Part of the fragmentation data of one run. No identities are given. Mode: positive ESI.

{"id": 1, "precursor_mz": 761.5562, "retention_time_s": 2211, "mz": [157.1223, 159.1378, 175.1329, 176.1362, 227.2008, 233.1742, 264.0640, 285.0093, 299.0617, 313.2738, 355.0692, 362.1398], "int": [37, 10, 100, 9, 23, 34, 7, 8, 16, 7, 7, 7]}

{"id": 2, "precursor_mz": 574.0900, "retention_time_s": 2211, "mz": [133.0862, 157.1224, 159.1379, 173.0721, 175.1329, 176.1366, 233.1741, 264.0653, 291.2161, 304.0966, 362.1378], "int": [11, 43, 8, 7, 100, 11, 27, 7, 7, 8, 9]}

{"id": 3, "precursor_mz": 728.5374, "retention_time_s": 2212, "mz": [157.1224, 158.1258, 159.1381, 173.1174, 175.1329, 176.1362, 227.1996, 233.1745, 234.1778, 251.1848, 261.2576, 291.2163, 299.0595, 301.1398, 309.2267, 313.2738, 355.0694, 359.0287, 367.2681, 425.3109], "int": [42, 5, 11, 4, 100, 10, 5, 43, 6, 7, 14, 9, 8, 4, 8, 9, 4, 4, 4, 4]}

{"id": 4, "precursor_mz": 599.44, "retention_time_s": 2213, "mz": [124.9999, 133.0860, 149.0235, 157.1224, 159.1381, 167.0929, 169.0263, 175.1330, 176.1361, 195.0839, 227.2005, 228.2041, 233.1745, 255.2319, 256.2635, 264.0655, 282.2790, 285.0089, 287.0068, 299.0615, 300.0616, 301.0595, 304.0967, 307.2625, 313.2733, 320.2560, 355.0713, 362.1389], "int": [15, 43, 21, 46, 11, 20, 12, 100, 12, 12, 71, 10, 32, 28, 11, 26, 11, 13, 10, 50, 18, 14, 11, 12, 21, 9, 16, 18]}

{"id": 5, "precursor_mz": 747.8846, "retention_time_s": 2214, "mz": [157.1224, 158.1257, 159.1381, 173.1174, 175.1329, 176.1359, 233.1747, 234.1780, 251.1847, 291.2157, 309.2262, 367.2676], "int": [41, 5, 9, 5, 100, 10, 41, 5, 7, 8, 7, 5]}

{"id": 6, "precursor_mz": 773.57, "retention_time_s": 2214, "mz": [175.1330, 176.1365, 227.2007, 233.1746, 239.2371, 251.1846, 283.2629, 285.0102, 291.2161, 299.0611, 307.2632, 309.2261, 311.1659, 313.2735, 314.2771, 329.1771, 347.1874, 353.2650, 355.0695, 381.3508, 391.3355, 409.3465, 410.3492, 425.3472, 426.3470, 427.3562, 477.1947, 505.3372], "int": [100, 9, 8, 44, 12, 8, 8, 6, 12, 17, 7, 8, 7, 52, 8, 39, 17, 6, 7, 6, 8, 33, 8, 19, 8, 15, 14, 7]}

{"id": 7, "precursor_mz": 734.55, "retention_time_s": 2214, "mz": [157.1223, 158.1259, 159.1382, 167.0341, 174.9925, 175.1329, 176.1367, 184.0731, 227.2006, 233.1747, 234.1777, 250.9989, 251.1848, 285.0100, 291.2151, 299.0617, 300.0621, 307.2628, 309.2271, 313.2739, 353.2655, 355.0697, 359.0259, 367.2679, 403.2818, 404.2838, 405.2944, 425.3097], "int": [43, 5, 9, 12, 11, 100, 10, 19, 6, 47, 6, 5, 7, 7, 9, 20, 6, 6, 7, 6, 16, 13, 7, 7, 46, 15, 6, 5]}

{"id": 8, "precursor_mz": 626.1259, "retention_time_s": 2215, "mz": [133.0860, 149.0235, 157.1223, 175.1330, 223.0629, 227.2006, 233.1750, 283.2629, 284.2662, 285.0107, 299.0610, 355.0688, 359.0269], "int": [13, 12, 18, 32, 7, 54, 12, 100, 20, 16, 17, 19, 7]}

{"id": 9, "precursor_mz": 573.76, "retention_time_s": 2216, "mz": [133.0860, 157.1222, 159.1381, 175.1328, 176.1368, 233.1747, 264.0645], "int": [5, 47, 5, 100, 5, 29, 4]}

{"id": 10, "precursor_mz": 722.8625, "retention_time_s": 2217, "mz": [157.1222, 159.1383, 167.0337, 171.1379, 175.1330, 176.1364, 227.2006, 228.2033, 233.1744, 285.0094, 299.0609, 309.2787, 310.2812], "int": [30, 5, 4, 45, 73, 9, 54, 10, 22, 4, 9, 100, 24]}

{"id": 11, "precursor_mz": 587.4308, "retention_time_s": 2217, "mz": [133.0860, 149.0231, 157.1223, 167.0929, 173.0721, 174.0724, 175.1329, 179.0639, 202.0924, 227.2004, 228.2037, 231.1140, 232.1123, 233.1746, 256.2633, 257.2671, 264.0652, 264.1449, 299.0617, 304.0962, 305.1048, 362.1385, 363.1460, 411.3624, 412.3639, 420.1860, 439.3934, 440.3967], "int": [19, 12, 51, 55, 18, 15, 99, 28, 12, 33, 16, 19, 12, 25, 100, 24, 38, 11, 20, 21, 14, 45, 13, 28, 11, 18, 38, 14]}

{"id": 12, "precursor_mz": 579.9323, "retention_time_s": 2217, "mz": [167.0553, 171.1380, 173.1175, 175.1330, 176.1363, 199.1693, 227.2004, 233.1746, 234.1777, 245.2262, 249.9924, 251.1843, 255.2317, 264.0657, 268.0029, 283.2629, 285.0091, 291.2163, 299.0612, 309.2261, 355.0691, 359.0294, 362.1384, 367.2676, 368.3519, 495.8336, 496.8342, 578.4207], "int": [5, 26, 5, 83, 9, 29, 12, 38, 5, 4, 16, 5, 11, 6, 6, 100, 5, 8, 14, 6, 5, 6, 7, 5, 14, 21, 10, 10]}

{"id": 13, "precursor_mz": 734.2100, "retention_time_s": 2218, "mz": [157.1224, 159.1379, 167.0337, 173.1172, 174.9922, 175.1329, 176.1366, 184.0734, 227.2004, 233.1745, 234.1783, 250.9996, 251.1847, 285.0096, 291.2171, 299.0613, 300.0619, 307.2625, 309.2272, 313.2727, 353.2638, 355.0697, 359.0282, 367.2673, 403.2814, 404.2845], "int": [45, 12, 14, 8, 12, 100, 11, 30, 8, 43, 8, 8, 7, 15, 11, 25, 5, 8, 10, 11, 12, 15, 8, 9, 46, 13]}

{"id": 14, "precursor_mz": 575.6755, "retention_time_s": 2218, "mz": [159.1377, 173.1169, 175.1329, 176.1360, 233.1744, 234.1769, 249.9919, 264.0656, 291.2163, 299.0605, 362.1387, 367.2690, 379.3934, 559.4355], "int": [7, 5, 100, 10, 44, 8, 9, 4, 10, 5, 5, 5, 6, 5]}

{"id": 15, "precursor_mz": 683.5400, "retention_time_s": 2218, "mz": [149.0235, 157.1221, 175.1326, 233.1747, 285.0082, 299.0605, 353.2657, 354.2686, 359.0276, 457.2642], "int": [5, 10, 22, 7, 6, 6, 100, 24, 12, 6]}

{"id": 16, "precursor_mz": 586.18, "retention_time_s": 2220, "mz": [133.0857, 149.0235, 157.1224, 159.1380, 167.0929, 173.0720, 174.0720, 175.1330, 176.1365, 227.2005, 228.2044, 233.1744, 256.2635, 257.2665, 264.0659, 285.9489, 299.0605, 303.9590, 304.0958, 313.2733, 362.1397, 363.1438, 411.3616, 420.1945, 421.1899, 439.3933, 440.3967, 584.4811], "int": [13, 8, 41, 8, 50, 14, 8, 82, 8, 100, 18, 25, 91, 12, 13, 8, 13, 8, 12, 11, 16, 10, 21, 12, 9, 24, 11, 22]}

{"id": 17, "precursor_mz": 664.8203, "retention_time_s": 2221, "mz": [149.0235, 149.0448, 150.0269, 157.1223, 159.1382, 167.0335, 167.0553, 175.1330, 184.0732, 225.0424, 227.2001, 233.1741, 239.0956, 285.0093, 299.0613, 300.0629, 307.2628, 309.2260, 313.2727, 341.0187, 342.9974, 354.2059, 355.0701, 356.0701, 359.0280, 430.0417, 439.2036, 495.2673], "int": [43, 6, 6, 45, 7, 5, 10, 100, 5, 17, 7, 31, 7, 33, 44, 6, 7, 6, 8, 5, 5, 9, 20, 5, 95, 5, 8, 26]}

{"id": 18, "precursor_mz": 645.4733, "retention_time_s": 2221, "mz": [149.0232, 157.1226, 159.1383, 173.0710, 173.1173, 175.1329, 176.1362, 233.1746, 261.2215, 285.0092, 291.2170, 299.0616, 301.0587, 307.2632, 310.1553, 313.2756, 355.0673, 362.1382, 440.3931, 547.4257], "int": [57, 52, 7, 5, 5, 100, 11, 26, 5, 17, 4, 25, 6, 9, 5, 10, 9, 7, 5, 5]}

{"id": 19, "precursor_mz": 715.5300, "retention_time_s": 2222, "mz": [149.0234, 157.1224, 167.0339, 175.1330, 176.1364, 227.2004, 228.2042, 233.1744, 240.0805, 283.2630, 284.2663, 285.0093, 299.0616, 307.2630, 308.1427, 310.1588, 311.1639, 312.1695, 313.2733, 314.2764, 329.1771, 330.1802, 347.1871, 353.2653, 355.0694, 413.2670, 414.2701, 472.2313], "int": [46, 31, 7, 71, 9, 100, 11, 33, 7, 52, 14, 12, 33, 11, 11, 37, 16, 7, 66, 17, 52, 11, 22, 7, 10, 17, 7, 9]}

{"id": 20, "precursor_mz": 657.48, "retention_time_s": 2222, "mz": [149.0233, 157.1223, 175.1330, 195.0839, 227.2005, 228.2039, 233.1747, 283.2627, 284.2666, 285.0093, 285.2689, 299.0612, 307.2628, 313.2730, 325.2707, 355.0687, 356.0693, 358.1951, 359.0270, 389.1596, 390.1670, 416.1451, 429.2332, 430.2291, 431.2267, 462.1884, 523.4066, 612.4564], "int": [16, 14, 31, 25, 100, 20, 14, 22, 21, 10, 16, 22, 8, 9, 5, 10, 6, 16, 8, 14, 9, 7, 32, 16, 6, 10, 5, 8]}

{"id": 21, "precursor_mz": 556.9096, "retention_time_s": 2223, "mz": [157.1223, 159.1381, 160.0604, 167.0334, 175.1328, 176.1363, 195.0842, 223.0628, 233.1741, 264.0653, 291.2162, 355.0681, 356.0708, 357.0684], "int": [37, 6, 4, 6, 100, 5, 4, 4, 34, 5, 5, 5, 12, 6]}

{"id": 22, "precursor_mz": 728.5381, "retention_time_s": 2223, "mz": [157.1224, 158.1261, 159.1378, 173.1179, 175.1329, 176.1364, 215.1646, 227.2004, 233.1745, 234.1771, 251.1846, 261.2579, 283.2621, 285.0099, 291.2165, 299.0612, 301.1407, 307.2637, 309.2267, 313.2733, 355.0703, 359.0275, 367.2677, 413.2666], "int": [43, 5, 10, 5, 100, 10, 4, 9, 43, 5, 6, 4, 6, 5, 10, 11, 7, 4, 6, 7, 7, 5, 5, 6]}

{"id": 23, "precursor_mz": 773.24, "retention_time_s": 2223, "mz": [169.0262, 171.1165, 175.1330, 176.1357, 227.2004, 233.1748, 239.2366, 251.1833, 283.2635, 291.2166, 299.0622, 307.2623, 311.1656, 313.2729, 329.1405, 329.1770, 347.1878, 353.2652, 355.0695, 359.0255, 409.3473, 413.2660, 425.3448, 426.3444, 427.3552, 433.2033, 477.1942, 621.4155], "int": [4, 5, 100, 5, 10, 39, 20, 5, 17, 12, 17, 5, 16, 58, 4, 83, 44, 5, 9, 5, 39, 5, 20, 9, 14, 5, 34, 5]}

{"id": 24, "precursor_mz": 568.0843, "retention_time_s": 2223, "mz": [118.0947, 123.1171, 133.0860, 140.0818, 149.0234, 157.1223, 159.1378, 175.1329, 211.9702, 227.2004, 228.2035, 233.1746, 264.0657, 283.2624, 284.2656, 284.2951, 304.0976, 311.2933, 313.2719, 362.1386, 368.3520, 369.3557, 425.8264, 426.8286, 481.8160, 522.4064, 548.4238, 566.4322], "int": [10, 15, 13, 10, 14, 39, 9, 80, 11, 100, 15, 33, 12, 16, 18, 11, 11, 23, 8, 18, 78, 21, 23, 12, 11, 8, 14, 27]}

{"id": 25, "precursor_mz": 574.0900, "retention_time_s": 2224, "mz": [157.1222, 175.1329, 176.1362, 233.1743], "int": [42, 100, 9, 39]}

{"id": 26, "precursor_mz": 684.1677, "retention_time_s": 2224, "mz": [149.0234, 157.1223, 175.1330, 176.1362, 195.0837, 227.2001, 233.1743, 285.0098, 299.0606, 353.2659, 353.3009, 354.2696, 359.0276, 360.0292, 457.2627], "int": [12, 13, 29, 4, 5, 6, 9, 6, 6, 100, 5, 27, 14, 5, 6]}

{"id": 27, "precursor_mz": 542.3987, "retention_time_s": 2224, "mz": [157.1226, 175.1330, 176.1365, 211.9696, 227.2007, 228.2040, 233.1744, 299.0615, 301.0582, 313.2710], "int": [37, 100, 7, 5, 81, 20, 38, 6, 7, 6]}

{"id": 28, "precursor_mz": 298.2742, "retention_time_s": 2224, "mz": [55.0551, 57.0708, 67.0550, 69.0706, 71.0863, 81.0705, 83.0862, 85.1018, 89.0603, 93.0705, 95.0861, 97.0654, 97.1017, 100.0762, 107.0860, 109.1016, 111.0808, 111.1172, 114.0918, 119.0858, 121.1015, 123.1171, 133.1013, 135.1169, 137.1325, 147.1168, 149.1326, 161.1326], "int": [28, 56, 37, 96, 47, 89, 97, 26, 15, 25, 100, 18, 80, 16, 28, 65, 17, 32, 14, 16, 36, 34, 25, 31, 15, 20, 19, 15]}

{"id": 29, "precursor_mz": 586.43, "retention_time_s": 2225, "mz": [133.0861, 149.0229, 157.1223, 159.1377, 167.0928, 173.0721, 174.0719, 175.1329, 176.1363, 203.0928, 227.2005, 228.2035, 233.1748, 256.2632, 257.2669, 264.0654, 299.0628, 304.0962, 304.2611, 305.1039, 313.2725, 362.1393, 363.1456, 411.3623, 420.1951, 439.3925, 440.3985, 584.4794], "int": [11, 10, 49, 9, 41, 10, 7, 98, 10, 6, 100, 18, 28, 91, 17, 18, 10, 13, 10, 11, 7, 21, 9, 16, 13, 29, 11, 17]}

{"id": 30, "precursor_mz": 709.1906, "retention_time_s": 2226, "mz": [149.0233, 157.1223, 158.1255, 159.1381, 167.0340, 173.1175, 175.1329, 176.1361, 227.2006, 233.1745, 234.1785, 251.1851, 283.2620, 285.0105, 291.2161, 299.0616, 300.0617, 307.2628, 309.2269, 309.2783, 313.2740, 320.2560, 353.2649, 355.0697, 359.0277, 367.2694, 592.4366], "int": [28, 50, 5, 10, 5, 6, 100, 12, 9, 43, 7, 6, 5, 6, 9, 13, 5, 4, 6, 4, 8, 10, 8, 7, 5, 7, 5]}

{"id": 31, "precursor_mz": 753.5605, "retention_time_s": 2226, "mz": [157.1224, 159.1380, 167.0340, 175.1330, 176.1363, 184.9506, 186.9471, 199.1694, 200.1727, 227.2005, 228.2040, 233.1748, 283.2628, 285.0095, 291.2163, 299.0616, 307.2629, 313.2733, 355.0697, 359.0278, 413.2646, 447.2923, 487.2160, 505.3370, 563.3770, 621.4191, 679.4617, 737.5043], "int": [32, 9, 11, 83, 7, 17, 8, 87, 18, 100, 24, 45, 26, 10, 11, 23, 11, 24, 13, 9, 8, 9, 8, 9, 9, 11, 10, 10]}

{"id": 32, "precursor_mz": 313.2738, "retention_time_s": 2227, "mz": [55.0551, 57.0344, 57.0707, 67.0550, 69.0707, 71.0863, 81.0705, 83.0861, 85.1018, 89.0604, 91.0548, 93.0704, 95.0861, 97.1017, 99.0810, 107.0858, 109.1015, 111.1171, 121.1012, 123.1171, 133.1013, 135.1169, 137.1320, 149.0234, 159.1169, 173.1327, 225.0433, 313.2748], "int": [16, 33, 100, 26, 41, 92, 57, 48, 49, 11, 44, 14, 75, 28, 8, 10, 45, 13, 19, 20, 17, 14, 9, 15, 25, 11, 8, 17]}

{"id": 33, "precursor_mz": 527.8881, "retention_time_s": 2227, "mz": [149.0232, 151.0152, 157.1220, 169.0261, 173.0717, 175.1329, 176.1365, 177.1125, 211.9695, 213.0520, 213.9654, 215.9629, 227.2004, 228.2036, 231.1140, 233.1744, 251.1845, 257.0782, 261.2209, 264.0641, 291.2169, 304.0961, 305.1025, 313.2733, 362.1392, 367.2697, 422.8029, 512.4138], "int": [12, 14, 37, 17, 5, 100, 5, 6, 32, 11, 17, 4, 39, 7, 5, 32, 5, 5, 5, 5, 4, 6, 4, 19, 18, 5, 20, 6]}

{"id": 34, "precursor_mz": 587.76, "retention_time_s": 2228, "mz": [133.0863, 157.1223, 159.1380, 167.0929, 173.0716, 175.1330, 176.1365, 179.0635, 202.0928, 203.0931, 227.2001, 228.2041, 231.1134, 233.1748, 256.2634, 257.2667, 264.0652, 304.0961, 305.1028, 362.1393, 363.1434, 411.3613, 412.3636, 420.1873, 421.1841, 439.3936, 440.3972, 537.2736], "int": [14, 47, 6, 32, 13, 100, 8, 18, 17, 6, 26, 6, 12, 37, 78, 16, 18, 14, 7, 22, 7, 14, 6, 15, 5, 21, 5, 6]}

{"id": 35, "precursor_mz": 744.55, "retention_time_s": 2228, "mz": [157.1224, 175.1328, 189.0155, 227.2000, 233.1745, 299.0613, 301.1411, 302.1430, 413.2659, 414.2696, 415.2730], "int": [12, 31, 5, 10, 11, 10, 27, 4, 100, 31, 5]}

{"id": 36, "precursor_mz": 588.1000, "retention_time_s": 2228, "mz": [133.0860, 149.0232, 157.1222, 159.1380, 167.0930, 173.0714, 174.0718, 175.1329, 176.1361, 179.0634, 202.0927, 231.1134, 233.1743, 256.2634, 257.2670, 264.0649, 299.0589, 304.0981, 362.1375, 367.2672, 411.3608, 439.3921, 440.3972], "int": [6, 6, 44, 6, 26, 4, 6, 100, 6, 12, 6, 5, 31, 49, 12, 12, 9, 4, 17, 5, 4, 12, 5]}

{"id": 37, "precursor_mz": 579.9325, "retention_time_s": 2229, "mz": [171.1381, 173.1177, 175.1331, 176.1363, 199.1694, 227.2006, 233.1748, 234.1782, 249.9926, 251.1852, 255.2318, 264.0658, 283.2630, 291.2165, 299.0614, 309.2276, 349.2572, 362.1379, 367.2694, 368.3516, 495.8339, 496.8337, 505.3337, 563.3749, 578.4221], "int": [6, 5, 100, 12, 6, 17, 48, 6, 14, 6, 8, 5, 100, 9, 8, 5, 5, 5, 6, 10, 18, 8, 4, 5, 7]}

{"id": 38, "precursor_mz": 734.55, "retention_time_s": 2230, "mz": [157.1224, 159.1378, 167.0339, 173.1169, 174.9922, 175.1329, 176.1367, 184.0736, 227.2005, 233.1746, 250.9999, 251.1843, 285.0093, 291.2165, 299.0623, 300.0624, 307.2624, 309.2266, 313.2748, 349.2581, 355.0701, 359.0267, 367.2686, 403.2806, 425.3088], "int": [41, 10, 15, 7, 17, 100, 11, 18, 7, 43, 8, 9, 12, 10, 22, 7, 8, 8, 5, 6, 14, 8, 6, 7, 6]}

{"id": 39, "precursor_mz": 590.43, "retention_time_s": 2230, "mz": [171.1379, 175.1329, 176.1361, 179.0641, 199.1691, 227.2005, 228.2041, 233.1743, 251.1852, 264.0654, 285.0110, 291.2159, 299.0613, 304.0963, 309.2789, 310.3112, 355.0703, 362.1385, 590.4227], "int": [40, 100, 9, 10, 8, 56, 7, 41, 7, 11, 6, 6, 9, 10, 45, 5, 6, 14, 9]}

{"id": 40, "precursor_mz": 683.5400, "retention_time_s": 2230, "mz": [157.1224, 175.1329, 195.0841, 227.2005, 233.1739, 285.0097, 299.0629, 353.2656, 353.3022, 354.2695, 355.0699, 359.0291, 457.2629], "int": [7, 19, 4, 5, 6, 4, 6, 100, 10, 22, 6, 11, 7]}

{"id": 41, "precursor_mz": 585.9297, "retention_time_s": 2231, "mz": [167.0927, 173.0720, 174.0719, 175.1329, 176.1370, 202.0934, 227.2006, 228.2031, 231.1137, 233.1745, 256.2632, 257.2661, 264.0646, 283.2626, 284.2673, 304.0970, 304.2620, 362.1397, 363.1415, 411.3621, 439.3919], "int": [23, 5, 4, 100, 8, 6, 61, 6, 7, 32, 69, 15, 7, 5, 4, 8, 4, 5, 7, 7, 28]}

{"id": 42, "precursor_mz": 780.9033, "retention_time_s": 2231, "mz": [175.1329, 176.1363, 211.9699, 213.9653, 227.2005, 233.1750, 264.0658, 285.0091, 291.2170, 299.0617, 307.2599, 313.2733, 353.2667, 355.0700, 359.0290, 405.2122], "int": [100, 5, 39, 16, 5, 28, 4, 5, 5, 11, 4, 21, 10, 6, 6, 6]}

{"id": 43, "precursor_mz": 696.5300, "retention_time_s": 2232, "mz": [149.0234, 171.1380, 172.1413, 175.1332, 199.1693, 227.2005, 228.2038, 283.2630, 299.0616, 301.1410, 309.2786, 310.2821, 325.2736, 353.2657, 367.2849, 413.2661, 414.2692], "int": [13, 44, 5, 6, 7, 51, 9, 19, 7, 14, 100, 22, 7, 4, 4, 43, 15]}

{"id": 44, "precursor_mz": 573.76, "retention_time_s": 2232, "mz": [133.0857, 157.1223, 159.1383, 175.1329, 176.1358, 233.1737, 291.2159, 309.2811, 372.2086], "int": [4, 32, 5, 100, 6, 32, 5, 4, 4]}

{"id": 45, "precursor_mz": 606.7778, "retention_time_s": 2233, "mz": [133.0860, 149.0232, 157.1223, 159.1380, 169.0260, 171.1380, 174.9925, 175.1330, 176.1363, 177.1124, 199.1691, 225.0426, 227.2005, 233.1748, 239.0949, 264.0647, 283.2630, 285.0100, 299.0609, 304.0952, 307.2618, 309.2784, 313.2751, 325.2730, 353.2660, 362.1385, 363.1445, 473.1314], "int": [37, 11, 40, 4, 4, 90, 16, 69, 10, 8, 17, 11, 95, 23, 11, 15, 89, 8, 19, 9, 10, 100, 8, 12, 9, 21, 4, 4]}

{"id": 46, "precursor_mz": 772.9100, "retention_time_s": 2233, "mz": [173.1175, 175.1330, 176.1362, 199.1694, 227.2006, 228.2041, 233.1747, 234.1781, 239.2370, 251.1851, 283.2630, 291.2162, 299.0619, 307.2630, 309.2276, 311.1654, 311.2944, 313.2733, 329.1770, 347.1878, 367.2693, 409.3468, 425.3492, 477.1938, 505.3346, 563.3754, 621.4184, 679.4594], "int": [6, 100, 9, 8, 14, 8, 53, 8, 7, 7, 10, 11, 10, 7, 9, 7, 8, 24, 42, 15, 8, 15, 14, 14, 7, 8, 8, 8]}

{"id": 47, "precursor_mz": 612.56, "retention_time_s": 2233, "mz": [128.1071, 133.0860, 135.1169, 149.0236, 149.1325, 157.1222, 163.1482, 175.1330, 177.1637, 227.2004, 228.2038, 233.1745, 239.0944, 247.2419, 248.2452, 265.2523, 266.2553, 282.2790, 283.2609, 284.2663, 284.2940, 285.0092, 285.2690, 286.0095, 299.0613, 313.2731, 355.0699, 356.0696], "int": [10, 14, 21, 10, 22, 24, 13, 50, 11, 100, 17, 21, 14, 53, 12, 39, 10, 76, 77, 97, 10, 40, 15, 12, 32, 17, 35, 16]}

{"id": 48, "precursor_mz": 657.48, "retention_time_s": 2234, "mz": [149.0234, 157.1223, 175.1331, 176.1359, 195.0841, 227.2005, 228.2039, 233.1738, 283.2621, 285.0085, 299.0614, 300.0618, 307.2620, 313.2730, 355.0697, 358.1953, 389.1591, 390.1649, 416.1458, 429.2338, 430.2274, 431.2261, 462.1894, 612.4579], "int": [22, 18, 46, 5, 23, 100, 19, 15, 6, 9, 16, 5, 4, 5, 9, 9, 15, 8, 6, 28, 12, 5, 6, 5]}

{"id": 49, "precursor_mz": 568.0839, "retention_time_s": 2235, "mz": [123.1170, 133.0860, 140.0818, 149.0233, 157.1222, 175.1329, 211.9705, 227.2004, 228.2041, 233.1747, 264.0662, 283.2624, 284.2657, 284.2948, 311.2932, 313.2728, 362.1404, 368.3520, 369.3549, 407.8164, 425.8266, 426.8286, 443.8372, 481.8161, 522.4084, 548.4210, 549.4253, 566.4309], "int": [10, 10, 13, 10, 23, 47, 13, 100, 16, 13, 8, 40, 23, 8, 19, 7, 9, 58, 13, 8, 25, 10, 7, 10, 7, 15, 8, 25]}

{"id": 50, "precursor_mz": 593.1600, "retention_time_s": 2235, "mz": [133.0859, 149.0234, 149.0446, 157.1224, 159.1381, 167.0554, 171.1379, 175.1329, 176.1364, 221.0839, 227.2005, 233.1745, 239.0947, 240.0956, 268.9781, 285.0094, 286.0097, 287.0069, 291.2165, 299.0613, 300.0620, 309.2782, 344.9756, 355.0695, 356.0705, 357.0690, 362.1385, 418.9954], "int": [11, 8, 7, 39, 7, 14, 20, 98, 11, 6, 27, 34, 29, 6, 11, 100, 23, 12, 6, 44, 10, 21, 10, 46, 14, 7, 6, 13]}

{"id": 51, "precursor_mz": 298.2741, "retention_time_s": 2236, "mz": [55.0551, 57.0707, 67.0549, 69.0706, 71.0863, 81.0705, 83.0861, 85.1017, 89.0603, 93.0704, 95.0860, 97.0654, 97.1016, 107.0859, 109.1015, 111.0807, 111.1171, 114.0916, 119.0858, 121.1014, 123.1171, 133.1013, 135.1169, 137.1325, 147.1167, 149.1326, 161.1323, 163.1481], "int": [24, 52, 40, 85, 47, 90, 91, 25, 18, 20, 100, 15, 72, 26, 68, 15, 27, 13, 18, 34, 32, 22, 31, 14, 19, 21, 16, 15]}

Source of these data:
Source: Theonella swinhoei
Acquired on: Q Exactive
Sample: strain: yellow chemotype; material: whole sponge
Data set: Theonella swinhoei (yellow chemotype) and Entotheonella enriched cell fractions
